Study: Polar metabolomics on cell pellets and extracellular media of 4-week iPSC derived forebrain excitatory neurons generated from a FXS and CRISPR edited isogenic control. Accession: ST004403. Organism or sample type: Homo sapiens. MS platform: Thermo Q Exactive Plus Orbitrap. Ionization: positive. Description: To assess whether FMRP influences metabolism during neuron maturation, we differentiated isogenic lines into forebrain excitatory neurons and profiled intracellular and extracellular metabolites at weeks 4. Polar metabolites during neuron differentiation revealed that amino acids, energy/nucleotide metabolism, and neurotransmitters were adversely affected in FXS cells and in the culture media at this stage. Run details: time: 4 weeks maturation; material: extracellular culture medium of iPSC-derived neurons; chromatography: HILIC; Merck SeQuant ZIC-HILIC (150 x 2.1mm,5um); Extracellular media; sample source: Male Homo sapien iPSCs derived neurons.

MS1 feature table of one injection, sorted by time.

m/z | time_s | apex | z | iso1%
351.937 | 946 | 6.6e4 | - | -
122.970 | 946 | 4.6e4 | - | -
159.100 | 946 | 4.5e4 | - | -
235.181 | 946 | 4.0e4 | - | -
222.149 | 946 | 2.9e4 | - | -
203.956 | 947 | 9.2e4 | - | -
96.056 | 947 | 4.5e4 | - | -
227.164 | 947 | 3.8e4 | - | -
198.128 | 947 | 3.0e4 | - | -
213.149 | 949 | 4.5e4 | - | -
140.959 | 949 | 4.5e4 | - | -
178.086 | 949 | 4.3e4 | - | -
122.060 | 949 | 3.8e4 | - | -
202.144 | 949 | 3.4e4 | - | -
383.217 | 949 | 3.3e4 | - | -
187.945 | 950 | 5.8e4 | - | -
232.170 | 950 | 4.3e4 | - | -
360.864 | 950 | 3.8e4 | - | -
200.201 | 950 | 3.3e4 | - | -
136.950 | 952 | 1.0e5 | - | -
219.989 | 952 | 4.9e4 | - | -
392.287 | 952 | 3.4e4 | - | -
185.129 | 952 | 3.0e4 | - | -
202.922 | 953 | 2.1e5 | - | -
188.942 | 953 | 6.8e4 | - | -
161.999 | 953 | 5.4e4 | - | -
251.200 | 953 | 4.5e4 | - | -
284.927 | 953 | 3.7e4 | - | -
173.092 | 953 | 3.2e4 | - | -
198.149 | 953 | 3.2e4 | - | -
197.092 | 955 | 3.7e4 | - | -
378.874 | 956 | 6.3e4 | - | -
207.107 | 956 | 3.9e4 | - | -
393.297 | 956 | 3.4e4 | - | -
166.975 | 956 | 3.1e4 | - | -
244.902 | 958 | 5.4e4 | - | -
146.926 | 958 | 5.3e4 | - | -
242.914 | 958 | 4.8e4 | - | -
244.191 | 958 | 3.2e4 | - | -
186.944 | 959 | 3.8e5 | - | -
